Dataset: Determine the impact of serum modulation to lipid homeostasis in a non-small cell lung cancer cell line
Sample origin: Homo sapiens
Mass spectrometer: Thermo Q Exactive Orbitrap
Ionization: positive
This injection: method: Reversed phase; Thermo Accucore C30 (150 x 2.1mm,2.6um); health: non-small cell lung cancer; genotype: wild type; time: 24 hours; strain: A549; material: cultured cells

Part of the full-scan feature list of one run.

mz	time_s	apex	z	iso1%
360.323	1079	2.1e5	-	-
704.210	1079	1.4e5	-	-
812.542	1080	9.0e5	1	51
744.545	1080	7.5e5	-	-
299.061	1080	3.6e5	-	-
764.519	1080	3.6e5	-	-
480.156	1080	3.1e5	-	-
601.518	1080	2.8e5	-	-
712.525	1080	2.8e5	-	-
266.159	1080	2.1e5	-	-
875.664	1080	1.7e5	-	-
885.607	1080	1.7e5	-	-
654.639	1080	1.4e5	-	-
702.582	1080	6.0e5	-	-
1341.588	1080	6.0e5	1	57
389.111	1080	2.5e5	-	-
419.314	1080	1.9e5	-	-
355.367	1080	1.3e5	-	-
682.289	1081	7.3e5	1	33
223.063	1081	4.0e5	-	-
848.269	1081	3.1e5	1	64
705.364	1081	2.4e5	-	-
324.201	1081	2.1e5	-	-
382.279	1081	1.9e5	-	-
871.652	1081	1.9e5	-	-
803.647	1081	7.8e5	1	30
720.365	1081	6.5e5	1	36
695.559	1081	3.6e5	-	-
594.160	1081	2.4e5	-	-
701.333	1081	2.3e5	-	-
250.085	1081	2.0e5	-	-
844.223	1081	1.9e5	-	-
315.195	1081	1.7e5	-	-
343.295	1081	1.6e5	-	-
281.050	1081	1.6e5	-	-
338.180	1081	1.5e5	-	-
526.501	1081	1.4e5	-	-
633.519	1081	1.2e5	-	-
658.525	1082	2.9e5	-	-
873.658	1082	2.6e5	1	46
767.636	1082	2.6e5	-	-
232.075	1082	2.4e5	-	-
972.248	1082	1.6e5	-	-
556.172	1082	1.4e5	-	-
261.087	1083	9.2e5	-	-
299.200	1083	1.6e5	-	-
769.644	1083	1.4e5	-	-
790.742	1083	7.7e5	1	58
404.388	1083	4.8e5	-	-
698.511	1083	4.7e5	1	59
607.507	1083	3.8e5	-	-
779.538	1083	3.5e5	-	-
481.443	1083	2.9e5	-	-
498.469	1083	1.7e5	-	-
859.329	1083	1.6e5	-	-
630.191	1083	1.5e5	-	-
428.409	1083	1.5e5	-	-
777.232	1083	1.4e5	-	-
1036.261	1083	1.3e5	-	-
720.571	1084	5.4e5	1	47
659.534	1084	4.2e5	1	53
809.645	1084	3.8e5	-	-
826.643	1084	3.7e5	-	-
608.511	1084	2.7e5	-	-
778.535	1084	2.5e5	-	-
587.273	1084	1.8e5	-	-
285.184	1084	1.6e5	-	-
773.519	1084	1.1e6	1	36
803.626	1084	8.9e5	1	50
807.639	1084	7.5e5	-	-
379.237	1084	4.2e5	1	38
728.599	1084	3.4e5	-	-
509.474	1084	2.9e5	-	-
368.388	1084	2.5e5	-	-
610.518	1084	2.2e5	-	-
537.506	1084	1.5e5	-	-
801.619	1085	5.1e5	1	65
708.544	1085	1.4e5	-	-
821.614	1085	9.5e5	1	34
797.572	1085	9.1e5	1	50
796.524	1085	6.4e5	1	53
799.534	1085	3.5e5	1	67
454.336	1085	1.5e5	-	-
781.614	1086	9.2e5	-	-
724.585	1086	5.9e5	1	60
1339.778	1086	5.1e5	1	89
722.578	1086	4.9e5	1	46
790.642	1086	2.4e5	-	-
703.213	1086	2.0e5	1	72
832.581	1087	8.1e5	1	44
729.602	1087	2.7e5	-	-
791.645	1087	2.2e5	-	-
495.244	1087	1.8e5	-	-
322.077	1087	1.7e5	-	-
789.561	1087	4.6e5	-	-
727.595	1087	3.5e5	-	-
671.187	1087	2.6e5	-	-
755.539	1087	2.5e5	-	-
303.143	1087	1.9e5	-	-
463.130	1087	1.9e5	-	-
792.490	1087	1.8e5	-	-
525.273	1087	1.7e5	-	-
794.566	1088	1.0e6	-	-
789.638	1088	5.7e5	-	-
873.621	1088	2.4e5	-	-
911.282	1088	4.4e5	1	35
667.448	1088	2.8e5	-	-
744.580	1088	2.7e5	-	-
383.140	1088	2.1e5	-	-
555.175	1088	2.0e5	-	-
756.634	1088	1.6e5	-	-
907.606	1088	1.6e5	-	-
788.557	1089	9.3e5	-	-
495.265	1089	8.5e5	1	32
1370.955	1089	4.7e5	1	89
670.186	1089	4.6e5	-	-
818.567	1089	3.8e5	1	56
439.202	1089	3.2e5	-	-
1347.878	1089	2.5e5	1	92
722.526	1089	1.8e5	-	-
251.046	1089	1.6e5	-	-
703.595	1089	1.1e6	1	69
835.621	1089	9.7e5	-	-
782.617	1089	8.6e5	-	-
701.409	1089	8.2e5	1	46
982.614	1089	7.6e5	1	68
721.505	1089	7.0e5	-	-
707.609	1089	5.6e5	-	-
646.581	1089	5.4e5	1	48
736.542	1089	4.2e5	1	55
709.615	1089	4.1e5	1	50
821.577	1089	3.4e5	-	-
731.492	1089	3.3e5	-	-
601.518	1089	3.2e5	-	-
909.615	1089	3.0e5	-	-
851.624	1089	2.6e5	-	-
828.619	1089	2.3e5	-	-
694.495	1089	2.2e5	-	-
587.273	1089	2.2e5	-	-
707.491	1089	1.9e5	-	-
696.572	1090	1.1e6	-	-
698.579	1090	9.8e5	1	69
736.527	1090	7.9e5	1	48
707.530	1090	7.6e5	1	38
804.589	1090	4.1e5	1	50
714.541	1090	3.8e5	-	-
906.605	1090	3.6e5	-	-
711.623	1090	3.5e5	-	-
788.541	1090	3.2e5	-	-
791.552	1090	3.2e5	-	-
726.462	1090	2.6e5	-	-
650.643	1090	2.3e5	-	-
911.624	1090	2.2e5	-	-
397.146	1090	2.2e5	-	-
823.583	1090	2.0e5	-	-
731.607	1090	1.9e5	-	-
625.518	1090	9.8e5	1	44
777.574	1090	7.5e5	-	-
779.582	1090	7.4e5	-	-
1000.785	1090	4.4e5	1	72
384.294	1090	2.5e5	-	-
853.632	1090	2.1e5	-	-
814.572	1091	8.4e5	1	47
781.589	1091	7.3e5	1	38
778.577	1091	6.2e5	-	-
776.570	1091	5.5e5	-	-
791.529	1091	3.3e5	-	-
810.501	1091	2.6e5	1	52
708.612	1091	2.6e5	-	-
628.527	1091	2.5e5	-	-
505.508	1091	1.7e5	-	-
795.567	1092	9.2e5	1	30
772.566	1092	7.9e5	1	49
739.538	1092	5.6e5	-	-
738.540	1092	5.4e5	-	-
713.629	1092	3.3e5	-	-
701.589	1092	1.1e6	-	-
702.592	1092	1.1e6	-	-
705.602	1092	6.2e5	1	49
697.575	1092	6.2e5	-	-
580.602	1092	3.9e5	1	47
568.534	1092	3.7e5	-	-
563.576	1092	2.7e5	-	-
417.729	1092	1.3e5	-	-
322.077	1092	1.2e5	-	-
715.637	1093	2.1e5	-	-
682.537	1093	1.5e5	-	-
683.540	1093	2.0e5	-	-
686.553	1093	1.8e5	-	-
1157.010	1094	3.6e5	1	79
696.492	1094	2.0e5	-	-
589.518	1094	1.8e5	-	-
684.545	1094	1.5e5	-	-
677.521	1094	7.5e5	1	51
610.612	1094	3.1e5	-	-
771.500	1094	2.2e5	-	-
891.647	1094	1.9e5	-	-
889.640	1094	1.8e5	-	-
849.290	1094	1.7e5	-	-
569.536	1094	1.4e5	-	-
338.180	1094	1.3e5	-	-
784.622	1095	7.8e5	-	-
891.300	1095	7.0e5	1	45
874.273	1095	2.9e5	-	-
685.548	1095	2.5e5	-	-
687.554	1095	2.5e5	-	-
848.612	1095	2.0e5	-	-
886.631	1095	1.9e5	1	58
776.519	1095	1.7e5	-	-
759.555	1096	5.0e5	-	-
630.191	1096	1.4e5	-	-
698.359	1096	1.4e5	-	-
768.491	1096	4.4e5	1	54
364.283	1096	2.8e5	-	-
594.544	1096	2.4e5	-	-
586.517	1097	9.5e5	1	40
364.260	1097	5.4e5	-	-
766.594	1097	4.7e5	-	-
829.663	1097	4.3e5	-	-
487.292	1097	3.7e5	-	-
762.483	1097	2.4e5	-	-
596.552	1097	2.3e5	-	-
966.315	1097	2.1e5	-	-
613.518	1097	2.1e5	-	-
888.443	1097	1.6e5	-	-
704.541	1097	1.6e5	-	-
756.630	1097	1.5e5	-	-
800.606	1097	8.6e5	-	-
748.602	1097	7.4e5	-	-
746.595	1097	7.2e5	-	-
484.281	1097	4.1e5	-	-
361.273	1097	3.8e5	-	-
521.503	1097	3.6e5	-	-
723.661	1097	2.6e5	-	-
757.634	1097	2.4e5	-	-
592.538	1097	1.7e5	-	-
788.541	1097	1.5e5	-	-
731.618	1098	1.1e6	1	49
762.410	1098	2.4e5	-	-
266.284	1098	1.5e5	-	-
343.295	1098	1.5e5	-	-
371.326	1098	1.4e5	-	-
968.315	1098	1.1e5	-	-
719.605	1098	9.8e5	1	49
609.523	1098	6.0e5	1	41
769.555	1098	5.5e5	-	-
612.533	1098	3.2e5	-	-
764.555	1098	2.9e5	1	66
501.382	1098	1.9e5	-	-
303.143	1098	1.7e5	-	-
763.486	1098	1.7e5	-	-
862.670	1098	1.6e5	-	-
594.160	1098	1.5e5	-	-
858.594	1098	1.5e5	-	-
738.640	1098	1.5e5	-	-
850.249	1098	1.2e5	-	-
777.231	1098	1.1e5	-	-
596.565	1099	9.3e5	1	41
775.534	1099	7.4e5	1	56
734.627	1099	3.7e5	-	-
760.219	1099	3.6e5	-	-
762.543	1099	2.9e5	-	-
390.276	1099	1.4e5	-	-
704.211	1099	1.2e5	-	-
775.611	1100	9.9e5	1	61
785.645	1100	9.1e5	1	33
790.572	1100	6.8e5	1	44
587.550	1100	3.6e5	1	44
861.667	1100	3.0e5	-	-
415.126	1100	2.2e5	-	-
477.477	1100	1.7e5	-	-
538.162	1100	1.6e5	-	-
556.172	1100	1.4e5	-	-
372.100	1100	1.3e5	-	-
780.588	1101	1.1e6	1	45
846.639	1101	9.4e5	-	-
956.848	1101	7.8e5	1	61
816.587	1101	7.2e5	1	39
851.658	1101	7.1e5	1	32
740.556	1101	5.6e5	-	-
856.581	1101	5.3e5	1	41
735.630	1101	5.1e5	1	45
939.820	1101	4.8e5	1	58
940.679	1101	4.4e5	1	62
804.588	1101	3.8e5	-	-
739.644	1101	2.8e5	-	-
783.599	1101	1.9e5	-	-
240.109	1101	1.8e5	-	-
806.625	1101	1.6e5	-	-
830.665	1101	1.4e5	-	-
338.216	1101	1.2e5	-	-
845.635	1101	1.1e6	-	-
809.653	1101	3.6e5	-	-
267.171	1101	1.7e5	-	-
807.647	1102	4.8e5	-	-
779.567	1102	3.5e5	-	-
359.027	1102	2.0e5	-	-
665.581	1102	1.8e5	-	-
799.620	1102	1.1e6	1	26
725.597	1102	1.0e6	-	-
756.549	1102	9.4e5	-	-
726.601	1102	9.1e5	-	-
724.595	1102	8.6e5	-	-
776.557	1102	4.6e5	-	-
832.238	1102	2.2e5	1	84
454.336	1102	1.9e5	-	-
712.339	1102	1.8e5	-	-
765.669	1103	9.7e5	-	-
730.536	1103	3.3e5	-	-
983.256	1103	3.3e5	-	-
809.575	1103	3.3e5	-	-
651.143	1103	3.1e5	1	61
982.256	1103	2.7e5	-	-
430.087	1103	1.6e5	-	-
526.527	1103	1.2e5	-	-
546.545	1104	4.1e5	-	-
530.541	1104	2.7e5	-	-
1147.383	1104	2.5e5	-	-
761.219	1104	2.4e5	-	-
401.074	1104	1.9e5	-	-
336.309	1104	1.4e5	-	-
264.268	1104	1.3e5	-	-
790.679	1104	7.8e5	-	-
799.542	1104	4.3e5	-	-
793.691	1104	4.1e5	-	-
712.585	1104	2.1e5	-	-
630.190	1104	1.2e5	-	-
520.508	1105	7.9e5	1	36
739.630	1105	5.9e5	-	-
741.637	1105	5.7e5	-	-
429.088	1105	4.1e5	-	-
548.552	1105	4.1e5	-	-
1157.382	1105	3.9e5	-	-
909.612	1105	3.1e5	-	-
1145.376	1105	2.7e5	2	111
544.538	1105	2.7e5	-	-
528.534	1105	2.6e5	-	-
788.584	1105	5.8e5	-	-
702.534	1105	4.8e5	-	-
906.603	1105	4.1e5	-	-
772.076	1105	2.6e5	-	-
811.641	1105	2.2e5	-	-
218.512	1105	1.2e5	-	-
778.095	1106	6.0e5	1	73
218.510	1106	2.7e5	-	-
1154.412	1106	2.2e5	-	-
501.381	1106	1.5e5	-	-
711.564	1106	1.5e5	-	-
547.548	1106	1.2e5	-	-
703.535	1106	1.1e6	1	28
1160.891	1106	4.0e5	2	128
1165.405	1106	3.3e5	2	97
1154.370	1106	3.2e5	2	117
1146.882	1106	1.9e5	-	-
777.090	1107	5.8e5	-	-
743.578	1107	4.9e5	-	-
220.838	1107	4.0e5	-	-
743.644	1107	3.8e5	-	-
1157.882	1107	3.5e5	2	141
782.106	1107	2.4e5	-	-
271.311	1107	1.2e5	-	-
752.561	1108	4.8e5	-	-
775.084	1108	4.6e5	-	-
773.078	1108	4.3e5	-	-
743.540	1108	3.9e5	-	-
1163.403	1108	3.6e5	2	141
1166.872	1108	3.4e5	-	-
731.560	1108	2.9e5	-	-
220.057	1108	2.0e5	-	-
217.745	1108	1.4e5	-	-
801.548	1108	6.0e5	1	66
1172.894	1108	5.4e5	-	-
570.571	1108	4.3e5	-	-
792.105	1108	3.6e5	-	-
774.080	1108	3.6e5	-	-
1184.394	1108	3.0e5	-	-
1152.868	1108	2.6e5	1	107
756.571	1108	2.6e5	-	-
1169.886	1108	2.3e5	-	-
757.557	1108	2.3e5	-	-
1168.380	1108	1.6e5	2	218
776.086	1109	4.0e5	-	-
521.438	1109	3.6e5	-	-
1175.905	1109	3.3e5	-	-
783.111	1109	2.4e5	-	-
715.535	1109	2.3e5	-	-
535.557	1109	2.2e5	-	-
786.084	1109	4.1e5	1	67
826.618	1109	3.7e5	-	-
788.093	1109	3.6e5	-	-
828.627	1109	3.4e5	-	-
1165.873	1109	3.0e5	2	82
823.627	1109	2.8e5	-	-
1170.890	1109	2.8e5	2	128
202.257	1109	1.9e5	-	-
1182.894	1109	1.9e5	1	98
220.841	1109	1.5e5	-	-
798.538	1110	7.7e5	-	-
712.525	1110	4.6e5	-	-
1170.387	1110	4.2e5	1	86
